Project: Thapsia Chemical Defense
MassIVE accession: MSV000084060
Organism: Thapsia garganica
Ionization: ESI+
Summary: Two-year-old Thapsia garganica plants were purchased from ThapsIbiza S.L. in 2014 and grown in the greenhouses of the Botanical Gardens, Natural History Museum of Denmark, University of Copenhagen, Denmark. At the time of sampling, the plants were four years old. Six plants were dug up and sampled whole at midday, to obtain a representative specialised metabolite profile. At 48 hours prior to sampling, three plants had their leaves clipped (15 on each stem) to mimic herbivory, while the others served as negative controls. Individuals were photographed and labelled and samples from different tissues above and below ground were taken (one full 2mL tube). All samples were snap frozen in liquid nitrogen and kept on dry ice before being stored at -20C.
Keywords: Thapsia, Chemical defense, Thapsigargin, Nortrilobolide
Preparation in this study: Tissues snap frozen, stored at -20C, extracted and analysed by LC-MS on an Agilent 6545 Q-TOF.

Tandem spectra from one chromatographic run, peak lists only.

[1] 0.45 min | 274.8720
122.924:100 190.911:13 122.979:2

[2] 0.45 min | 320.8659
122.924:100 122.955:9 122.982:3

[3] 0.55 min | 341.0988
282.080:100 158.995:89 151.037:60 192.136:12 305.172:9 159.031:8 151.064:7 140.988:7 282.169:6 159.052:3

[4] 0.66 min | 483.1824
483.183:100 203.051:22 303.120:15 215.103:6 439.130:6 253.058:6 186.219:4 216.110:4 244.095:4 307.011:3 81.068:2 275.930:2 395.161:2 233.020:1 295.134:1 439.172:1 203.114:1 199.235:1 439.245:1 303.208:1

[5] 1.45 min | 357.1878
81.057:100 107.049:75 114.946:55 252.097:45 222.106:32 118.040:30 190.979:30 130.999:21 186.989:18 81.101:5 114.985:3 107.092:3

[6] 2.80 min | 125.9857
40.969:100 56.965:45 55.887:12 43.494:9

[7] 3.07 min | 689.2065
553.170:100 543.153:90 585.202:79 597.156:51 528.161:45 515.160:40 310.322:39 558.217:35 554.181:33 689.205:33 499.161:31 629.189:29 498.149:29 129.137:27 480.180:26 602.148:24 472.162:24 303.089:24 525.143:23 542.524:23 557.171:22 584.191:22 633.076:21 516.163:20 614.350:20 611.410:19 470.159:18 630.469:16

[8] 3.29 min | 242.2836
57.069:100 71.084:87 242.286:68 58.072:66 41.037:13

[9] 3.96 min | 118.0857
118.086:100 59.072:30 58.064:11 73.027:3 63.945:1

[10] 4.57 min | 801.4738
801.474:100 755.435:32 715.401:23 675.370:17 783.465:13 716.406:4 674.400:3 714.425:3 713.417:2 491.264:2 676.371:2 731.421:2 606.341:2 685.356:2 415.157:2 744.442:2 784.473:2 634.365:2 673.392:1 333.201:1 243.157:1 714.870:1 373.111:1 689.374:1 648.380:1 429.176:1 566.304:1 649.321:1

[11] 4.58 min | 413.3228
413.323:100 43.901:14

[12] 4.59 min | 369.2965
74.022:100 81.068:28 74.063:8 74.052:5

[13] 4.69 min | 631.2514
537.226:100 581.215:28 99.962:14 589.355:13 66.006:12 587.262:10 483.251:10 581.390:9 386.186:9 484.215:9 554.232:8 225.041:8 506.189:6 97.064:6 366.195:6 555.237:5 485.191:5 499.243:5 469.232:5 538.229:5 565.400:5 537.151:5 522.201:4 350.756:4 537.335:3 537.447:3 355.061:3 581.803:3

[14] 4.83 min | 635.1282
635.130:100 502.192:40 471.212:30 488.215:29 82.945:26 547.227:17 358.396:15 192.981:11 459.188:10 489.194:10 575.229:8 502.240:8 380.267:8 289.233:6 490.792:6 92.038:5 489.224:4 127.106:3 502.297:2 617.115:2 193.072:2 547.316:1

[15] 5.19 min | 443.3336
443.338:100 55.054:45 82.980:28 261.130:13 323.222:8 82.999:5 400.210:3

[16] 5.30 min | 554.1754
355.070:100 223.064:45 371.102:43 281.051:18 267.000:13 73.047:9 297.082:7 356.072:5 341.018:5 207.032:4 147.066:2

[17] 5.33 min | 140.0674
140.103:100 140.136:12 140.169:4

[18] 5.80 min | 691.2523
600.210:100 632.247:76 604.247:67 616.211:62 541.276:61 691.254:41 561.209:39 659.224:38 162.067:34 645.443:22 326.212:17 565.277:14 541.305:14 631.221:12 659.291:11 228.814:8 600.301:7 600.340:6 667.837:6 542.160:6 632.355:6 616.273:5 541.348:4 602.395:4 616.318:4 604.380:2

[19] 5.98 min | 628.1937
73.047:100 266.999:81 281.052:54 207.032:38 223.064:35 355.070:31 341.019:26 147.066:14 149.045:7 324.986:4 73.089:4 265.020:4 45.015:3 221.085:3 224.063:3 282.053:3 268.001:2 208.031:2 74.048:2

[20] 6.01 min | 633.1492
633.148:100 210.029:16 73.047:13 268.996:12 208.032:10 75.043:8 193.004:7 227.056:7 283.041:6 346.023:6 225.060:4 630.551:4 343.024:4 209.032:2 631.256:2 282.053:2 283.170:2 225.082:2 630.969:1 210.078:1 225.108:1 71.048:1 343.082:1 73.091:1

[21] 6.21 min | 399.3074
399.305:100 333.227:23 203.960:18 397.052:17

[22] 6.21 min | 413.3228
90.976:100 217.103:97 80.971:86 97.102:84 217.165:6 372.116:4

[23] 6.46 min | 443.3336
443.332:100 309.924:2

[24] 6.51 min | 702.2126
73.047:100 341.018:94 355.069:79 281.051:79 266.999:71 147.065:28 223.062:24 207.032:22 149.043:14 208.033:9 356.071:8 342.015:7 324.988:7 89.061:6 221.082:5 282.053:5 429.088:4 267.046:4 45.014:3 355.163:3 166.072:3 341.107:3 268.980:3 281.129:2 43.053:2 356.120:2 267.964:2 266.862:2

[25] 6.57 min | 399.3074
399.306:100 345.942:27 301.279:5

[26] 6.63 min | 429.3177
429.317:100 425.343:3

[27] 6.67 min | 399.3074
399.304:100 224.640:34

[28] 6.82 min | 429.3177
429.321:100 165.092:19 427.382:10 165.158:1

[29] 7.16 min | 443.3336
443.336:100 379.351:15

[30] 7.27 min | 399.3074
296.191:100 399.307:52 333.390:32 55.015:31 296.280:4

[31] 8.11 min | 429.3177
429.321:100 426.584:19 110.348:16 123.189:13 70.747:3

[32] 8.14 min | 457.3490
457.353:100 261.132:11 392.994:10 353.238:6

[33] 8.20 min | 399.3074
60.045:100 231.080:100 399.308:53 60.074:16 246.238:5

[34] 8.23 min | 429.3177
429.316:100 44.938:2

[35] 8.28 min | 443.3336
443.336:100 261.130:26

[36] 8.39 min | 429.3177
429.316:100 313.391:11

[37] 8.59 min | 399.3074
399.306:100 327.173:15 306.950:6

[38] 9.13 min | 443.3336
443.335:100 187.135:4

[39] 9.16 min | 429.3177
429.322:100 165.089:35 411.682:25 216.837:2

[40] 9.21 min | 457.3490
457.350:100 60.044:11

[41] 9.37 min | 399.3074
399.307:100 310.801:39

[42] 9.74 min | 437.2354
437.237:100 151.069:11 80.947:10 329.113:2 375.912:2

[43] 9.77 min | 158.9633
90.976:100 59.059:56 90.579:9
